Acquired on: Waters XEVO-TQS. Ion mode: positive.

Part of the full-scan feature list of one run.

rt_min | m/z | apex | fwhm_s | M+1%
1.51 | 60.356 | 2.5e7 | 14 | -
1.51 | 58.627 | 2.2e7 | 16 | -
1.51 | 59.395 | 1.8e7 | 14 | -
1.51 | 59.459 | 1.5e7 | 14 | -
1.51 | 239.285 | 1.1e7 | 12 | -
1.51 | 173.326 | 1.0e7 | 43 | -
1.51 | 239.221 | 9.7e6 | 8 | -
1.51 | 173.070 | 9.2e6 | 69 | -
1.51 | 239.349 | 9.0e6 | 8 | -
1.51 | 238.964 | 8.8e6 | 10 | -
1.51 | 239.157 | 7.9e6 | 14 | -
1.51 | 238.836 | 7.9e6 | 10 | -
1.51 | 127.922 | 7.8e6 | 20 | -
1.51 | 239.028 | 7.7e6 | 12 | -
1.51 | 239.477 | 7.7e6 | 10 | -
1.51 | 127.986 | 7.6e6 | 63 | -
1.51 | 239.541 | 7.4e6 | 10 | -
1.51 | 239.093 | 6.9e6 | 16 | -
1.51 | 127.858 | 6.8e6 | 65 | -
1.51 | 128.434 | 6.7e6 | 20 | -
1.51 | 239.605 | 6.6e6 | 10 | -
1.51 | 238.900 | 6.4e6 | 14 | -
1.51 | 239.413 | 6.2e6 | 12 | -
1.51 | 199.006 | 6.1e6 | 16 | -
1.51 | 239.669 | 5.8e6 | 10 | -
1.51 | 110.759 | 5.7e6 | 35 | -
1.51 | 125.040 | 5.7e6 | 16 | -
1.51 | 188.119 | 5.7e6 | 22 | -
1.51 | 58.370 | 5.4e6 | 10 | -
1.51 | 125.168 | 5.1e6 | 12 | -
1.51 | 188.247 | 4.8e6 | 29 | -
1.51 | 125.104 | 4.8e6 | 20 | -
1.51 | 125.232 | 4.7e6 | 16 | -
1.51 | 56.129 | 4.4e6 | 16 | -
1.51 | 124.976 | 4.3e6 | 22 | -
1.51 | 198.622 | 4.3e6 | 18 | -
1.51 | 128.562 | 4.1e6 | 61 | -
1.51 | 183.893 | 3.8e6 | 37 | -
1.51 | 227.758 | 3.8e6 | 16 | -
1.51 | 127.602 | 3.7e6 | 43 | -
1.51 | 125.424 | 3.6e6 | 16 | -
1.51 | 222.123 | 3.6e6 | 12 | -
1.51 | 238.708 | 3.5e6 | 16 | -
1.51 | 188.632 | 2.8e6 | 31 | -
1.51 | 189.464 | 2.6e6 | 22 | -
1.51 | 285.966 | 2.6e6 | 20 | -
1.51 | 228.463 | 2.1e6 | 27 | -
1.51 | 188.696 | 2.1e6 | 37 | -
1.51 | 87.383 | 1.8e6 | 18 | -
1.55 | 59.075 | 2.8e7 | 14 | -
1.55 | 59.331 | 2.8e7 | 14 | -
1.55 | 59.651 | 2.8e7 | 14 | -
1.55 | 59.267 | 2.5e7 | 14 | -
1.55 | 58.499 | 1.2e7 | 14 | -
1.55 | 128.370 | 8.2e6 | 35 | -
1.55 | 128.178 | 7.9e6 | 22 | -
1.55 | 128.242 | 7.1e6 | 39 | -
1.55 | 127.730 | 6.0e6 | 22 | -
1.55 | 55.681 | 4.9e6 | 16 | -
1.55 | 188.440 | 4.6e6 | 16 | -
1.55 | 60.548 | 4.4e6 | 12 | -
1.55 | 197.405 | 4.0e6 | 14 | -
1.55 | 285.837 | 3.8e6 | 14 | -
1.55 | 221.931 | 2.8e6 | 10 | -
1.55 | 198.557 | 2.8e6 | 53 | -
1.55 | 180.115 | 2.6e6 | 14 | -
1.55 | 117.995 | 2.5e6 | 22 | -
1.55 | 228.206 | 2.4e6 | 20 | -
1.55 | 61.381 | 2.3e6 | 8 | -
1.55 | 227.886 | 2.3e6 | 20 | -
1.55 | 182.420 | 1.9e6 | 16 | -
1.55 | 73.998 | 1.8e6 | 20 | -
1.55 | 177.169 | 1.8e6 | 12 | -
1.58 | 58.883 | 3.0e7 | 14 | -
1.58 | 59.011 | 2.9e7 | 14 | -
1.58 | 58.819 | 2.6e7 | 16 | -
1.58 | 58.755 | 2.4e7 | 16 | -
1.58 | 58.563 | 1.5e7 | 14 | -
1.58 | 227.566 | 1.2e7 | 16 | -
1.58 | 285.261 | 1.1e7 | 20 | -
1.58 | 285.005 | 1.1e7 | 27 | -
1.58 | 285.389 | 1.1e7 | 24 | -
1.58 | 284.941 | 1.0e7 | 18 | -
1.58 | 285.581 | 1.0e7 | 18 | -
1.58 | 173.198 | 9.5e6 | 47 | -
1.58 | 227.630 | 9.4e6 | 18 | -
1.58 | 173.006 | 9.0e6 | 51 | -
1.58 | 172.942 | 8.9e6 | 59 | -
1.58 | 179.538 | 8.7e6 | 12 | -
1.58 | 285.645 | 8.5e6 | 18 | -
1.58 | 172.814 | 7.9e6 | 49 | -
1.58 | 127.794 | 7.0e6 | 24 | -
1.58 | 285.773 | 7.0e6 | 12 | -
1.58 | 285.709 | 5.9e6 | 14 | -
1.58 | 56.001 | 5.8e6 | 10 | -
1.58 | 128.498 | 5.5e6 | 18 | -
1.58 | 145.341 | 5.5e6 | 16 | -
1.58 | 173.647 | 5.3e6 | 16 | -
1.58 | 111.015 | 5.2e6 | 43 | -
1.58 | 199.198 | 4.9e6 | 18 | -
1.58 | 55.937 | 4.7e6 | 14 | -
1.58 | 173.711 | 4.6e6 | 37 | -
1.58 | 60.932 | 4.5e6 | 16 | -
1.58 | 55.745 | 4.5e6 | 16 | -
1.58 | 179.602 | 4.4e6 | 16 | -
1.58 | 129.075 | 3.7e6 | 20 | -
1.58 | 285.902 | 3.5e6 | 18 | -
1.58 | 124.848 | 3.4e6 | 49 | -
1.58 | 60.484 | 3.3e6 | 14 | -
1.58 | 222.187 | 3.0e6 | 10 | -
1.58 | 228.591 | 3.0e6 | 18 | -
1.58 | 182.100 | 2.8e6 | 10 | -
1.58 | 228.335 | 2.7e6 | 12 | -
1.58 | 177.937 | 2.7e6 | 37 | -
1.58 | 86.935 | 2.6e6 | 10 | -
1.58 | 205.089 | 2.5e6 | 49 | -
1.58 | 286.478 | 2.4e6 | 16 | -
1.58 | 174.415 | 2.3e6 | 37 | -
1.58 | 222.251 | 2.3e6 | 10 | -
1.58 | 228.527 | 2.2e6 | 8 | -
1.58 | 174.287 | 2.0e6 | 16 | -
1.58 | 286.542 | 1.8e6 | 14 | -
1.61 | 227.246 | 1.7e7 | 18 | -
1.61 | 227.502 | 1.5e7 | 16 | -
1.61 | 285.197 | 1.1e7 | 20 | -
1.61 | 285.517 | 1.0e7 | 20 | -
1.61 | 285.325 | 9.5e6 | 29 | -
1.61 | 285.133 | 9.3e6 | 27 | -
1.61 | 173.134 | 9.2e6 | 51 | -
1.61 | 285.453 | 9.1e6 | 22 | -
1.61 | 172.878 | 8.1e6 | 59 | -
1.61 | 227.694 | 8.0e6 | 14 | -
1.61 | 199.326 | 6.2e6 | 16 | -
1.61 | 172.750 | 6.2e6 | 80 | -
1.61 | 129.203 | 4.1e6 | 18 | -
1.61 | 227.822 | 3.6e6 | 16 | -
1.61 | 189.528 | 3.2e6 | 20 | -
1.61 | 189.016 | 3.1e6 | 41 | -
1.61 | 181.651 | 3.1e6 | 37 | -
1.61 | 286.222 | 2.4e6 | 18 | -
1.61 | 286.350 | 2.3e6 | 12 | -
1.61 | 286.094 | 2.3e6 | 14 | -
1.61 | 73.805 | 2.1e6 | 20 | -
1.65 | 227.310 | 1.8e7 | 18 | -
1.65 | 227.054 | 1.8e7 | 16 | -
1.65 | 227.182 | 1.7e7 | 22 | -
1.65 | 226.990 | 1.7e7 | 18 | -
1.65 | 226.926 | 1.6e7 | 20 | -
1.65 | 227.438 | 1.6e7 | 18 | -
1.65 | 227.118 | 1.6e7 | 20 | -
1.65 | 226.862 | 1.5e7 | 18 | -
1.65 | 226.798 | 1.4e7 | 20 | -
1.65 | 227.374 | 1.4e7 | 20 | -
1.65 | 285.069 | 1.2e7 | 20 | -
1.65 | 226.734 | 1.1e7 | 18 | -
1.65 | 284.877 | 9.5e6 | 20 | -
1.65 | 226.670 | 7.6e6 | 18 | -
1.65 | 284.813 | 7.5e6 | 27 | -
1.65 | 228.014 | 3.5e6 | 22 | -
1.65 | 228.078 | 3.2e6 | 14 | -
1.65 | 286.286 | 2.8e6 | 10 | -
1.65 | 228.399 | 2.6e6 | 24 | -
1.68 | 282.892 | 1.4e7 | 6 | -
1.68 | 282.828 | 1.2e7 | 6 | -
1.68 | 282.956 | 1.2e7 | 6 | -
1.68 | 283.020 | 1.2e7 | 6 | -
1.68 | 283.084 | 1.2e7 | 6 | -
1.68 | 283.276 | 1.1e7 | 6 | -
1.68 | 282.764 | 1.1e7 | 6 | -
1.68 | 283.404 | 1.1e7 | 6 | -
1.68 | 283.212 | 1.1e7 | 10 | -
1.68 | 283.340 | 1.1e7 | 6 | -
1.68 | 299.925 | 1.0e7 | 6 | -
1.68 | 140.090 | 1.0e7 | 16 | -
1.68 | 300.117 | 9.7e6 | 6 | -
1.68 | 140.154 | 9.4e6 | 12 | -
1.68 | 282.700 | 9.4e6 | 6 | -
1.68 | 300.053 | 9.3e6 | 6 | -
1.68 | 139.770 | 9.1e6 | 18 | -
1.68 | 300.181 | 8.6e6 | 6 | -
1.68 | 299.733 | 8.2e6 | 6 | -
1.68 | 300.309 | 7.8e6 | 6 | -
1.68 | 139.642 | 7.8e6 | 12 | -
1.68 | 226.606 | 7.2e6 | 8 | -
1.68 | 284.749 | 6.7e6 | 22 | -
1.68 | 284.685 | 5.0e6 | 16 | -
1.68 | 172.622 | 4.2e6 | 61 | -
1.68 | 129.139 | 3.7e6 | 20 | -
1.68 | 228.142 | 3.4e6 | 10 | -
1.68 | 140.410 | 3.0e6 | 10 | -
1.68 | 284.621 | 2.8e6 | 22 | -
1.72 | 139.962 | 9.8e6 | 12 | -
1.72 | 200.158 | 2.5e6 | 12 | -
1.72 | 200.094 | 2.4e6 | 12 | -
1.75 | 199.902 | 2.5e6 | 14 | -
1.78 | 140.346 | 5.5e6 | 35 | -
1.78 | 138.873 | 5.3e6 | 35 | -
1.78 | 138.617 | 3.3e6 | 39 | -
1.82 | 344.491 | 1.4e7 | 10 | -
1.82 | 344.427 | 1.3e7 | 8 | -
1.82 | 344.298 | 1.3e7 | 8 | -
1.82 | 344.619 | 1.1e7 | 10 | -
1.82 | 139.321 | 7.5e6 | 31 | -
1.82 | 139.193 | 7.3e6 | 35 | -
1.82 | 139.257 | 7.3e6 | 22 | -
1.82 | 139.129 | 7.0e6 | 29 | -
1.82 | 139.449 | 6.3e6 | 80 | -
1.82 | 138.937 | 6.1e6 | 29 | -
1.82 | 138.681 | 5.2e6 | 35 | -
1.82 | 138.553 | 3.3e6 | 35 | -
1.85 | 60.100 | 3.3e7 | 16 | -
1.85 | 59.779 | 2.9e7 | 16 | -
1.85 | 60.164 | 2.9e7 | 16 | -
1.85 | 60.228 | 2.4e7 | 16 | -
1.85 | 60.356 | 2.2e7 | 14 | -
1.85 | 139.385 | 7.4e6 | 18 | -
1.85 | 139.001 | 7.1e6 | 35 | -
1.85 | 139.065 | 6.6e6 | 35 | -
1.85 | 60.932 | 5.2e6 | 16 | -
1.85 | 60.484 | 4.9e6 | 12 | -
1.85 | 60.676 | 4.4e6 | 10 | -
1.85 | 161.351 | 3.6e6 | 8 | -
1.85 | 182.356 | 3.6e6 | 24 | -
1.85 | 184.533 | 2.9e6 | 12 | -
1.85 | 197.405 | 2.7e6 | 10 | -
1.85 | 174.351 | 2.6e6 | 67 | -
1.85 | 267.460 | 2.1e6 | 8 | -
1.89 | 178.642 | 4.3e7 | 92 | -
1.89 | 60.036 | 3.2e7 | 16 | -
1.89 | 181.459 | 2.0e7 | 16 | -
1.89 | 179.538 | 1.9e7 | 14 | -
1.89 | 161.799 | 1.5e7 | 61 | -
1.89 | 59.459 | 1.4e7 | 14 | -
1.89 | 130.099 | 1.2e7 | 12 | -
1.89 | 180.435 | 1.2e7 | 14 | -
1.89 | 60.420 | 1.2e7 | 12 | -
1.89 | 130.227 | 1.2e7 | 14 | -
1.89 | 162.248 | 1.1e7 | 63 | -
1.89 | 130.356 | 1.1e7 | 12 | -
1.89 | 129.779 | 1.0e7 | 12 | -
1.89 | 144.316 | 9.4e6 | 12 | -
1.89 | 129.907 | 9.1e6 | 14 | -
1.89 | 173.519 | 6.8e6 | 61 | -
1.89 | 138.745 | 6.8e6 | 22 | -
1.89 | 128.498 | 6.1e6 | 20 | -
1.89 | 130.612 | 5.8e6 | 8 | -
1.89 | 138.809 | 5.5e6 | 39 | -
1.89 | 178.257 | 5.4e6 | 16 | -
1.89 | 162.504 | 5.3e6 | 10 | -
1.89 | 198.814 | 4.5e6 | 20 | -
1.89 | 182.228 | 3.7e6 | 16 | -
1.89 | 189.080 | 3.7e6 | 100 | -
1.89 | 268.420 | 3.6e6 | 14 | -
1.89 | 221.867 | 3.3e6 | 10 | -
1.89 | 184.469 | 3.3e6 | 22 | -
1.92 | 179.026 | 5.6e7 | 167 | -
1.92 | 178.834 | 5.5e7 | 92 | -
1.92 | 179.154 | 5.4e7 | 84 | -
1.92 | 179.218 | 5.2e7 | 84 | -
1.92 | 178.706 | 4.7e7 | 84 | -
1.92 | 179.282 | 4.7e7 | 92 | -
1.92 | 179.346 | 4.4e7 | 43 | -
1.92 | 178.578 | 3.3e7 | 194 | -
1.92 | 59.139 | 3.1e7 | 16 | -
1.92 | 179.474 | 2.9e7 | 14 | -
1.92 | 60.292 | 2.7e7 | 14 | -
1.92 | 145.469 | 2.2e7 | 14 | -
1.92 | 59.395 | 2.1e7 | 14 | -
1.92 | 180.499 | 1.6e7 | 171 | -
1.92 | 130.035 | 1.5e7 | 10 | -
1.92 | 130.292 | 1.4e7 | 12 | -
1.92 | 161.863 | 1.4e7 | 45 | -
1.92 | 179.602 | 1.3e7 | 16 | -
1.92 | 129.971 | 1.3e7 | 12 | -
1.92 | 130.484 | 1.2e7 | 10 | -
1.92 | 129.843 | 1.1e7 | 12 | -
1.92 | 130.163 | 1.1e7 | 14 | -
1.92 | 130.420 | 1.1e7 | 14 | -
1.92 | 147.454 | 1.0e7 | 12 | -
1.92 | 130.548 | 1.0e7 | 10 | -
1.92 | 181.587 | 9.7e6 | 12 | -
1.92 | 178.386 | 9.0e6 | 16 | -
1.92 | 129.715 | 8.3e6 | 12 | -
1.92 | 180.243 | 7.4e6 | 14 | -
1.92 | 56.321 | 6.4e6 | 18 | -
1.92 | 146.302 | 6.4e6 | 14 | -
1.92 | 129.651 | 6.2e6 | 14 | -
1.92 | 178.321 | 6.0e6 | 12 | -
1.92 | 60.996 | 4.5e6 | 18 | -
1.92 | 61.317 | 4.3e6 | 10 | -
1.92 | 270.341 | 4.0e6 | 18 | -
1.92 | 178.193 | 3.8e6 | 35 | -
1.92 | 153.154 | 3.7e6 | 22 | -
1.92 | 182.292 | 3.6e6 | 22 | -
1.92 | 222.315 | 3.2e6 | 10 | -
1.92 | 129.587 | 3.1e6 | 8 | -
1.92 | 197.341 | 3.0e6 | 35 | -
1.92 | 211.749 | 2.9e6 | 8 | -
1.92 | 222.251 | 2.8e6 | 10 | -
1.92 | 153.026 | 2.5e6 | 22 | -
1.92 | 336.935 | 2.4e6 | 37 | -
1.95 | 178.962 | 5.7e7 | 169 | -
1.95 | 179.090 | 5.3e7 | 92 | -
1.95 | 178.898 | 5.2e7 | 92 | -
1.95 | 178.770 | 5.1e7 | 90 | -
1.95 | 179.410 | 4.1e7 | 16 | -
1.95 | 181.203 | 3.5e7 | 216 | -
1.95 | 180.819 | 3.3e7 | 192 | -
1.95 | 59.011 | 3.1e7 | 14 | -
1.95 | 180.691 | 2.9e7 | 194 | -
1.95 | 59.331 | 2.9e7 | 14 | -
1.95 | 59.203 | 2.9e7 | 16 | -
1.95 | 59.715 | 2.7e7 | 18 | -
1.95 | 180.627 | 2.6e7 | 192 | -
1.95 | 59.267 | 2.5e7 | 16 | -
1.95 | 178.514 | 2.4e7 | 194 | -
1.95 | 180.563 | 2.2e7 | 194 | -
1.95 | 58.563 | 1.9e7 | 14 | -
1.95 | 161.992 | 1.7e7 | 37 | -
1.95 | 162.120 | 1.5e7 | 41 | -
1.95 | 161.735 | 1.5e7 | 41 | -
1.95 | 181.523 | 1.4e7 | 14 | -
1.95 | 161.671 | 1.4e7 | 37 | -
1.95 | 162.312 | 1.2e7 | 18 | -
1.95 | 145.533 | 1.2e7 | 14 | -
1.95 | 161.607 | 1.2e7 | 63 | -
1.95 | 162.376 | 1.1e7 | 14 | -
1.95 | 173.391 | 8.9e6 | 77 | -
1.95 | 180.371 | 8.6e6 | 18 | -
1.95 | 56.065 | 8.5e6 | 14 | -
1.95 | 162.440 | 8.1e6 | 16 | -
1.95 | 163.657 | 7.9e6 | 41 | -
1.95 | 163.849 | 7.7e6 | 18 | -
1.95 | 173.583 | 7.6e6 | 39 | -
1.95 | 164.041 | 7.5e6 | 59 | -
1.95 | 212.197 | 7.4e6 | 8 | -
1.95 | 128.050 | 7.2e6 | 67 | -
1.95 | 212.133 | 7.2e6 | 6 | -
1.95 | 164.105 | 6.9e6 | 65 | -
1.95 | 164.169 | 6.5e6 | 45 | -
1.95 | 212.005 | 6.3e6 | 6 | -
1.95 | 212.069 | 6.3e6 | 8 | -
1.95 | 164.361 | 6.0e6 | 14 | -
1.95 | 179.986 | 6.0e6 | 14 | -
1.95 | 163.593 | 5.9e6 | 67 | -
1.95 | 212.390 | 5.8e6 | 6 | -
1.95 | 180.307 | 5.5e6 | 14 | -
1.95 | 179.666 | 5.5e6 | 14 | -
1.95 | 212.261 | 5.4e6 | 10 | -
1.95 | 222.187 | 5.4e6 | 10 | -
1.95 | 61.060 | 5.0e6 | 18 | -
1.95 | 211.941 | 4.4e6 | 8 | -
1.95 | 60.548 | 4.4e6 | 12 | -
1.95 | 153.090 | 4.4e6 | 33 | -
1.95 | 212.325 | 4.1e6 | 8 | -
1.95 | 211.877 | 4.0e6 | 12 | -
1.95 | 222.123 | 3.7e6 | 10 | -
1.95 | 222.059 | 3.6e6 | 10 | -
1.95 | 152.898 | 3.6e6 | 24 | -
1.95 | 129.011 | 3.5e6 | 51 | -
1.95 | 173.839 | 3.1e6 | 10 | -
1.95 | 188.824 | 3.1e6 | 20 | -
1.95 | 196.700 | 3.0e6 | 8 | -
1.95 | 205.089 | 2.6e6 | 16 | -
1.95 | 157.637 | 2.6e6 | 16 | -
1.95 | 196.636 | 2.4e6 | 41 | -
1.99 | 162.184 | 1.5e7 | 39 | -
1.99 | 173.262 | 9.2e6 | 61 | -
1.99 | 172.686 | 6.2e6 | 49 | -
1.99 | 153.218 | 4.3e6 | 18 | -
1.99 | 128.947 | 3.5e6 | 45 | -
1.99 | 152.770 | 3.3e6 | 16 | -
1.99 | 171.725 | 2.3e6 | 12 | -
2.02 | 188.696 | 3.0e6 | 18 | -
2.02 | 251.195 | 3.0e6 | 16 | -
2.02 | 237.428 | 2.7e6 | 12 | -
2.06 | 140.026 | 9.3e6 | 16 | -
2.06 | 140.218 | 8.3e6 | 18 | -
2.06 | 139.834 | 7.9e6 | 16 | -
2.06 | 285.005 | 4.1e6 | 47 | -
2.06 | 267.460 | 3.3e6 | 10 | -
2.06 | 252.796 | 3.1e6 | 18 | -
2.06 | 251.067 | 2.9e6 | 55 | -
2.09 | 432.274 | 1.2e7 | 6 | -
2.09 | 139.898 | 9.7e6 | 12 | -
2.09 | 139.962 | 8.5e6 | 16 | -
2.09 | 139.513 | 7.2e6 | 16 | -
2.09 | 140.410 | 3.3e6 | 8 | -
2.09 | 174.223 | 2.9e6 | 45 | -
2.09 | 253.052 | 2.1e6 | 14 | -
2.12 | 140.090 | 6.7e6 | 8 | -
2.12 | 152.962 | 3.2e6 | 10 | -
2.12 | 250.747 | 3.1e6 | 14 | -
2.12 | 269.509 | 2.9e6 | 31 | -
2.16 | 343.978 | 3.5e6 | 10 | -
2.19 | 60.868 | 4.9e6 | 41 | -
2.19 | 252.924 | 4.0e6 | 29 | -
2.19 | 270.405 | 3.7e6 | 84 | -
2.19 | 250.939 | 2.6e6 | 14 | -
2.23 | 181.395 | 3.3e7 | 16 | -
